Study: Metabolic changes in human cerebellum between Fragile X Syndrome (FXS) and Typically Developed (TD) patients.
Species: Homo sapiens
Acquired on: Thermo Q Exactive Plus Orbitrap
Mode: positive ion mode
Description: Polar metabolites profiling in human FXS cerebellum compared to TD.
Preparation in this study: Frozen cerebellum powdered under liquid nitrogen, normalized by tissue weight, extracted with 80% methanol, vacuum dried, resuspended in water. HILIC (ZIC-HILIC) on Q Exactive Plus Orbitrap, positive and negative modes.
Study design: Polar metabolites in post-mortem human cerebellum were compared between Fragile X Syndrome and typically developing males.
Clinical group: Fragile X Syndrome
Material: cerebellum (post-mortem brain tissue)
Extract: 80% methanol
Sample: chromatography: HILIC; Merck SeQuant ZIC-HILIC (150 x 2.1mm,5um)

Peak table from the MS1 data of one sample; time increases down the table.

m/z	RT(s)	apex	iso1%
300.195	525	2.9e4	-
153.102	525	2.6e4	-
427.151	526	1.8e5	-
431.119	526	1.8e5	-
247.002	526	1.5e5	-
419.036	526	1.4e5	-
329.149	526	1.3e5	-
195.003	526	1.2e5	-
98.985	526	1.1e5	-
170.042	526	1.1e5	-
453.101	526	1.1e5	-
244.165	526	1.0e5	-
449.133	526	9.5e4	-
246.004	526	8.3e4	-
421.031	526	6.0e4	-
566.088	526	5.9e4	-
568.184	526	5.6e4	-
163.054	526	4.4e4	-
475.083	526	4.4e4	-
212.064	526	4.3e4	-
112.076	526	4.2e4	-
171.100	526	3.8e4	-
297.242	526	3.3e4	-
126.092	526	2.9e4	-
116.127	526	2.8e4	-
161.111	526	2.8e4	-
104.107	528	1.8e5	-
353.028	528	1.7e5	-
373.015	528	1.5e5	-
201.017	528	1.4e5	-
184.063	528	1.1e5	-
85.029	528	9.2e4	-
286.033	528	7.6e4	-
445.164	528	6.3e4	-
441.018	528	6.2e4	-
352.030	528	4.6e4	-
201.007	528	4.4e4	-
317.083	528	4.0e4	-
100.051	528	3.8e4	-
170.129	528	3.4e4	-
487.038	528	3.4e4	-
131.047	528	3.3e4	-
143.118	528	2.9e4	-
255.155	528	2.8e4	-
141.102	528	2.7e4	-
274.274	528	2.6e4	-
399.129	529	1.4e5	-
86.097	529	1.1e5	-
131.034	529	1.1e5	-
421.111	529	8.1e4	-
359.148	529	4.4e4	-
490.176	529	4.3e4	-
211.056	529	4.3e4	-
443.013	529	3.9e4	-
134.081	529	3.5e4	-
164.092	529	2.9e4	-
230.175	529	2.7e4	-
395.161	531	1.9e5	-
214.012	531	1.9e5	-
185.071	531	1.0e5	-
125.000	531	9.4e4	-
387.046	531	6.3e4	-
133.097	531	5.2e4	-
224.027	531	3.2e4	-
188.092	531	2.5e4	-
367.139	532	1.9e5	-
214.059	532	1.5e5	-
381.103	532	1.4e5	-
113.071	532	1.4e5	-
379.028	532	1.2e5	-
221.113	532	8.9e4	-
401.010	532	5.9e4	-
114.055	532	3.2e4	-
321.954	532	3.0e4	-
124.112	532	2.9e4	-
345.078	532	2.8e4	-
155.047	532	2.5e4	-
156.150	532	2.3e4	-
184.067	534	1.5e5	-
235.993	534	1.0e5	-
429.237	534	6.3e4	-
305.980	534	5.6e4	-
403.085	534	5.3e4	-
283.998	534	4.0e4	-
184.099	534	3.6e4	-
93.041	534	2.5e4	-
337.017	535	1.6e5	-
229.012	535	6.3e4	-
339.013	535	5.8e4	-
185.012	535	3.6e4	-
365.012	536	1.3e5	-
141.983	536	8.4e4	-
144.066	536	7.9e4	-
116.071	536	7.4e4	-
285.119	536	7.3e4	-
231.989	536	6.6e4	-
358.999	536	5.4e4	-
367.007	536	5.2e4	-
181.014	536	4.9e4	-
157.074	536	4.3e4	-
230.009	536	3.8e4	-
234.984	536	2.6e4	-
73.077	536	2.5e4	-
272.017	538	1.9e5	-
560.079	538	1.2e5	-
452.217	538	1.0e5	-
116.034	538	8.0e4	-
386.994	538	7.6e4	-
227.010	538	5.9e4	-
373.030	538	5.7e4	-
242.126	538	4.9e4	-
140.996	538	4.4e4	-
204.087	538	3.9e4	-
138.055	538	2.5e4	-
90.055	538	2.4e4	-
173.165	538	2.1e4	-
248.160	539	1.4e5	-
323.002	539	1.2e5	-
230.023	539	1.2e5	-
274.013	539	6.9e4	-
344.984	539	6.4e4	-
224.103	539	6.0e4	-
182.022	539	5.6e4	-
324.997	539	4.9e4	-
305.182	539	4.0e4	-
153.091	539	2.6e4	-
91.095	539	2.5e4	-
178.009	541	1.0e5	-
263.111	541	1.0e5	-
119.090	541	2.9e4	-
279.085	541	2.9e4	-
219.098	542	1.7e5	-
252.973	542	1.4e5	-
201.087	542	8.2e4	-
254.968	542	6.6e4	-
193.983	542	4.1e4	-
387.197	542	3.1e4	-
241.080	542	2.9e4	-
171.142	542	2.8e4	-
145.170	542	2.4e4	-
284.172	542	1.9e4	-
268.947	544	2.9e4	-
160.116	544	2.5e4	-
271.104	544	2.4e4	-
228.037	544	2.1e4	-
124.087	545	4.3e4	-
251.939	545	4.2e4	-
212.212	545	2.3e4	-
230.248	545	2.3e4	-
97.040	545	2.2e4	-
139.087	545	2.0e4	-
157.170	545	1.8e4	-
428.036	547	1.1e5	-
275.053	547	6.1e4	-
388.181	547	5.0e4	-
284.053	547	3.9e4	-
224.958	547	2.9e4	-
98.072	547	2.9e4	-
265.104	547	2.7e4	-
140.126	547	2.5e4	-
252.144	547	2.4e4	-
157.984	547	1.9e4	-
156.984	547	1.7e4	-
141.051	548	2.3e4	-
193.122	548	2.2e4	-
82.014	550	3.3e4	-
302.063	550	2.6e4	-
137.025	550	2.3e4	-
138.091	550	2.2e4	-
141.091	550	2.1e4	-
194.154	550	2.1e4	-
276.119	551	1.0e5	-
511.097	551	4.6e4	-
154.913	551	3.2e4	-
399.250	551	2.7e4	-
226.994	551	2.4e4	-
290.269	551	2.2e4	-
132.991	551	2.1e4	-
166.086	551	2.1e4	-
181.060	551	1.7e4	-
198.112	551	1.4e4	-
263.053	553	5.7e4	-
112.051	553	3.5e4	-
170.129	553	1.8e4	-
175.083	554	1.1e5	-
249.108	554	5.2e4	-
176.067	554	2.8e4	-
285.035	554	2.3e4	-
230.911	554	2.2e4	-
155.997	554	2.2e4	-
166.123	554	2.2e4	-
156.955	554	2.1e4	-
164.136	554	2.0e4	-
758.220	554	1.8e4	-
303.178	555	5.1e4	-
257.007	555	3.5e4	-
324.059	555	3.4e4	-
257.914	555	1.8e4	-
212.091	557	1.4e5	-
89.073	557	2.9e4	-
